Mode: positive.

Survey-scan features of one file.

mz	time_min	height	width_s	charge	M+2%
570.467	15.78	1.6e2	6	-	-
522.500	15.80	1.9e2	89	1	-
546.503	15.80	1.4e2	13	-	-
520.484	15.80	1.5e2	53	-	-
606.594	15.80	1.3e2	30	-	-
556.460	15.80	1.2e2	6	-	-
562.534	15.81	1.7e2	51	-	-
551.531	15.81	1.3e2	20	-	-
144.985	15.81	1.2e2	45	-	-
590.566	15.82	1.4e2	22	-	-
592.577	15.82	1.3e2	23	-	-
574.533	15.82	1.3e2	16	-	-
614.506	15.83	1.8e2	4	-	-
540.547	15.83	1.3e2	47	-	-
588.548	15.84	1.4e2	42	-	-
570.474	15.85	1.7e2	6	-	-
526.433	15.85	1.4e2	37	-	-
542.443	15.85	1.2e2	28	-	-
538.533	15.85	1.8e2	58	-	-
395.222	15.85	1.6e2	8	-	-
658.521	15.85	1.4e2	28	-	-
522.504	15.86	1.8e2	11	-	-
552.546	15.86	1.8e2	74	1	-
534.501	15.86	1.7e2	16	-	-
408.929	15.86	1.6e2	8	1	54
406.934	15.86	1.3e2	8	-	-
529.429	15.86	1.2e2	11	-	-
524.515	15.87	2.0e2	22	-	-
580.579	15.87	1.5e2	36	-	-
536.517	15.89	2.0e2	73	-	-
550.534	15.89	2.0e2	53	-	-
573.484	15.89	1.3e2	10	-	-
564.551	15.90	2.0e2	23	-	-
560.517	15.90	1.4e2	42	-	-
554.566	15.90	1.4e2	6	-	-
510.498	15.91	1.8e2	38	-	-
586.503	15.92	1.2e2	5	-	-
592.577	15.94	1.6e2	56	-	-
570.469	15.95	1.9e2	25	-	-
554.561	15.96	1.3e2	49	-	-
524.520	15.97	1.7e2	5	-	-
604.580	15.97	1.4e2	37	-	-
574.529	15.98	1.4e2	24	-	-
594.598	15.98	1.2e2	4	-	-
454.382	15.99	1.7e2	7	-	-
580.572	15.99	1.6e2	8	-	-
468.415	15.99	1.5e2	4	-	-
284.298	16.02	2.4e2	6	1	-
602.561	16.03	1.2e2	38	-	-
549.510	16.03	1.2e2	19	-	-
284.295	16.04	2.4e2	7	-	-
532.450	16.04	1.9e2	6	-	-
572.467	16.04	1.9e2	7	-	-
526.432	16.04	1.6e2	16	-	-
410.356	16.04	1.4e2	23	-	-
576.549	16.05	1.8e2	39	1	-
534.497	16.06	1.4e2	5	-	-
184.988	16.06	1.3e2	24	-	-
556.452	16.06	1.2e2	20	-	-
551.523	16.06	1.2e2	13	-	-
310.309	16.07	7.6e2	7	1	-
531.420	16.07	2.9e2	12	-	-
468.410	16.07	1.5e2	8	-	-
496.476	16.07	1.4e2	4	-	-
522.506	16.09	1.5e2	5	-	-
590.563	16.10	1.6e2	30	-	-
454.389	16.11	1.7e2	6	-	-
580.579	16.11	1.7e2	16	-	-
524.507	16.11	1.6e2	6	-	-
546.497	16.11	1.2e2	12	-	-
594.594	16.13	1.5e2	56	-	-
445.325	16.13	1.4e2	3	-	-
566.563	16.14	1.8e2	78	-	-
568.575	16.14	1.2e2	10	-	-
614.509	16.15	1.9e2	6	-	-
542.440	16.15	1.2e2	31	-	-
562.528	16.17	1.4e2	6	-	-
576.546	16.17	1.4e2	20	-	-
615.515	16.18	1.3e2	10	-	-
489.384	16.18	1.4e2	7	-	-
445.331	16.18	1.3e2	10	-	-
556.458	16.19	1.2e2	6	-	-
620.607	16.20	1.2e2	5	-	-
614.491	16.22	1.7e2	3	-	-
586.494	16.22	1.4e2	8	-	-
573.479	16.23	1.4e2	11	-	-
336.326	16.24	2.7e2	2	1	-
534.497	16.24	1.3e2	20	-	-
549.497	16.25	1.2e2	7	-	-
578.567	16.27	1.5e2	6	-	-
424.372	16.27	1.4e2	50	-	-
614.512	16.28	1.9e2	3	-	-
590.563	16.28	1.6e2	24	-	-
371.103	16.29	2.1e2	4	-	-
401.290	16.29	1.5e2	36	-	-
628.201	16.29	7.1e2	3	1	49
642.217	16.29	2.9e2	3	-	-
643.217	16.29	2.0e2	3	-	-
644.222	16.29	1.5e2	5	1	-
468.400	16.29	1.5e2	12	-	-
